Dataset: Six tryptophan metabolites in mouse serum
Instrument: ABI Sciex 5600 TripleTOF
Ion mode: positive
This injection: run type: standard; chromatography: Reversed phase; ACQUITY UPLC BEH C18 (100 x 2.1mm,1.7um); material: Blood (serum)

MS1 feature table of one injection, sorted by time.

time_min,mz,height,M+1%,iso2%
2.68,100.9314,5.4e1,-,-
2.68,115.9394,5.1e1,-,-
2.68,247.8916,5.0e1,-,-
2.68,123.0432,4.1e1,-,-
2.68,446.1223,3.8e1,-,-
2.68,165.0892,3.8e1,-,-
2.72,75.0258,6.4e2,-,-
2.72,257.1479,1.9e2,-,-
2.72,153.0035,1.2e2,-,-
2.72,84.9593,1.2e2,-,-
2.72,116.0524,8.3e1,-,-
2.72,174.9529,7.8e1,-,-
2.72,196.9142,6.5e1,-,-
2.72,408.7879,6.3e1,-,-
2.72,164.9208,5.8e1,-,-
2.72,140.9619,5.2e1,-,-
2.72,223.0635,4.6e1,-,-
2.72,110.0594,3.8e1,-,-
2.76,330.8440,7.6e1,-,-
2.76,355.0686,5.5e1,-,-
2.76,445.1196,5.5e1,-,-
2.76,228.0842,5.2e1,-,-
2.76,145.1318,2.6e1,-,-
2.85,157.0836,9.3e1,-,-
2.85,139.0743,8.7e1,-,-
2.85,280.0971,6.2e1,-,-
2.89,276.1199,1.8e2,-,-
2.89,178.1231,1.5e2,-,-
2.89,191.1059,6.4e1,-,-
2.89,279.8627,5.3e1,-,-
2.89,158.0955,4.6e1,-,-
2.89,144.0659,4.5e1,-,-
2.89,188.9373,4.2e1,-,-
2.89,291.8635,3.8e1,-,-
2.89,75.0438,3.7e1,-,-
2.89,250.1851,3.7e1,-,-
2.89,206.1042,3.5e1,-,-
2.89,171.0988,2.8e1,-,-
2.94,173.0784,5.6e2,-,-
2.94,113.9626,3.5e2,-,-
2.94,122.0957,1.8e2,-,-
2.94,184.0583,1.3e2,-,-
2.94,138.9707,6.3e1,-,-
2.94,332.2803,5.5e1,-,-
2.94,187.9242,4.8e1,-,-
2.98,359.2045,7.0e1,-,-
2.98,400.1691,5.9e1,-,-
2.98,377.0894,4.8e1,-,-
2.98,253.1779,4.4e1,-,-
2.98,233.0993,4.2e1,-,-
2.98,120.9679,3.8e1,-,-
3.02,209.9452,5.8e1,-,-
3.02,146.0581,3.4e1,-,-
3.07,227.0631,5.9e1,-,-
3.07,437.3446,3.5e1,-,-
3.07,192.1379,2.7e1,-,-
3.07,95.9513,2.7e1,-,-
3.11,274.0907,7.7e1,-,-
3.11,115.9633,6.6e1,-,-
3.11,279.1578,5.4e1,-,-
3.11,83.0596,3.6e1,-,-
3.11,67.9984,3.0e1,-,-
3.15,257.1443,1.1e2,-,-
3.15,353.8363,8.1e1,-,-
3.15,223.9868,8.0e1,-,-
3.15,234.9417,6.0e1,-,-
3.15,185.9244,4.6e1,-,-
3.15,100.9322,3.2e1,-,-
3.20,171.9935,2.3e2,-,-
3.20,154.9666,1.3e2,-,-
3.20,386.1515,9.9e1,-,-
3.20,62.8656,9.2e1,-,-
3.20,123.0538,8.6e1,-,-
3.20,83.9396,7.8e1,-,-
3.20,69.0165,6.1e1,-,-
3.20,117.9596,4.2e1,-,-
3.24,303.8848,1.6e2,-,-
3.24,436.3424,1.5e2,-,-
3.24,241.8850,1.2e2,-,-
3.24,137.9634,1.2e2,-,-
3.24,126.9626,1.2e2,-,-
3.24,361.2355,1.2e2,-,-
3.24,204.1004,1.2e2,-,-
3.24,327.0766,1.1e2,-,-
3.24,141.0695,1.0e2,-,-
3.24,191.9360,9.0e1,-,-
3.24,177.0545,8.2e1,-,-
3.24,385.3173,7.3e1,-,-
3.24,235.1691,6.7e1,-,-
3.24,116.1067,4.0e1,-,-
3.24,54.4966,3.0e1,-,-
3.24,218.9277,2.8e1,-,-
3.28,275.8931,1.2e2,-,-
3.28,351.0985,9.0e1,-,-
3.28,304.8924,8.4e1,-,-
3.28,296.8602,8.3e1,-,-
3.28,121.0651,6.5e1,-,-
3.28,111.9671,6.2e1,-,-
3.28,237.8646,6.2e1,-,-
3.28,285.8842,5.5e1,-,-
3.28,332.2760,4.9e1,-,-
3.28,125.9628,3.6e1,-,-
3.33,392.2879,1.5e2,-,-
3.33,294.8627,1.5e2,-,-
3.33,128.9698,1.4e2,-,-
3.33,298.2373,1.2e2,-,-
3.33,371.3150,1.1e2,-,-
3.33,111.0438,7.1e1,-,-
3.33,109.9428,7.1e1,-,-
3.33,275.1610,7.0e1,-,-
3.33,226.9110,6.4e1,-,-
3.33,67.0215,5.8e1,-,-
3.33,389.2501,4.5e1,-,-
3.33,155.0003,4.2e1,-,-
3.37,221.1534,4.3e1,-,-
3.41,255.0591,5.3e2,-,-
3.41,131.1167,4.8e1,-,-
3.46,301.1427,7.1e1,-,-
3.46,197.0797,4.6e1,-,-
3.46,372.1334,3.9e1,-,-
3.46,101.9629,3.7e1,-,-
3.46,114.1120,3.3e1,-,-
3.46,453.7855,3.1e1,-,-
3.50,217.1048,8.0e2,-,-
3.50,55.0107,1.6e2,-,-
3.50,240.1810,1.3e2,-,-
3.50,195.1227,1.0e2,-,-
3.50,341.0904,6.0e1,-,-
3.50,183.0729,5.2e1,-,-
3.50,209.0822,4.1e1,-,-
3.50,161.0114,4.0e1,-,-
3.54,348.8889,6.0e1,-,-
3.54,371.0972,5.3e1,-,-
3.54,185.9257,5.1e1,-,-
3.54,241.1086,3.3e1,-,-
3.54,95.9722,2.8e1,-,-
3.58,371.1054,1.3e2,-,-
3.58,257.1468,1.2e2,-,-
3.58,226.9524,8.2e1,-,-
3.58,331.2067,7.0e1,-,-
3.58,225.9139,6.8e1,-,-
3.58,315.8808,6.5e1,-,-
3.58,245.8950,5.9e1,-,-
3.58,249.1090,5.8e1,-,-
3.58,276.8948,5.5e1,-,-
3.58,181.9259,5.4e1,-,-
3.58,365.8188,4.9e1,-,-
3.58,164.9201,4.9e1,-,-
3.58,123.0802,4.7e1,-,-
3.58,278.8967,3.7e1,-,-
3.58,74.0593,3.1e1,-,-
3.63,209.9417,6.2e1,-,-
3.63,313.9066,6.1e1,-,-
3.63,134.0802,4.2e1,-,-
3.63,177.0904,3.7e1,-,-
3.63,88.0746,2.6e1,-,-
3.67,201.0741,5.9e1,-,-
3.67,277.8579,4.8e1,-,-
3.67,277.1237,4.5e1,-,-
3.71,638.2177,5.0e1,-,-
3.71,178.1229,4.6e1,-,-
3.71,174.9547,3.9e1,-,-
3.71,89.5067,3.8e1,-,-
3.71,416.3703,3.8e1,-,-
3.71,313.8804,3.8e1,-,-
3.76,255.0590,5.7e2,-,-
3.76,206.0455,3.7e2,-,-
3.76,157.0840,1.4e2,-,-
3.76,387.8443,9.3e1,-,-
3.76,187.0718,6.4e1,-,-
3.76,229.1413,4.0e1,-,-
3.76,187.9232,3.4e1,-,-
3.76,227.0660,3.0e1,-,-
3.76,167.1087,2.8e1,-,-
3.76,76.4857,2.6e1,-,-
3.80,153.0537,2.2e1,-,-
3.84,279.0929,1.5e2,-,-
3.84,301.0791,8.8e1,-,-
3.84,215.1244,4.0e1,-,-
3.89,284.8371,1.4e2,-,-
3.89,363.0732,1.2e2,-,-
3.89,384.2481,1.1e2,-,-
3.89,181.0882,9.8e1,-,-
3.89,241.2513,6.8e1,-,-
3.89,210.9232,5.8e1,-,-
3.93,414.2699,1.3e2,-,-
3.93,332.2810,1.1e2,-,-
3.93,285.8776,9.7e1,-,-
3.93,311.1205,5.9e1,-,-
3.93,253.9084,5.2e1,-,-
3.93,80.0492,4.4e1,-,-
3.93,90.4890,3.1e1,-,-
3.97,261.1312,6.2e2,15,-
3.97,284.2075,3.2e2,-,-
3.97,136.0611,5.5e1,-,-
3.97,221.1534,5.0e1,-,-
3.97,218.9264,4.8e1,-,-
3.97,120.9682,4.1e1,-,-
3.97,204.0968,3.9e1,-,-
3.97,237.9384,3.7e1,-,-
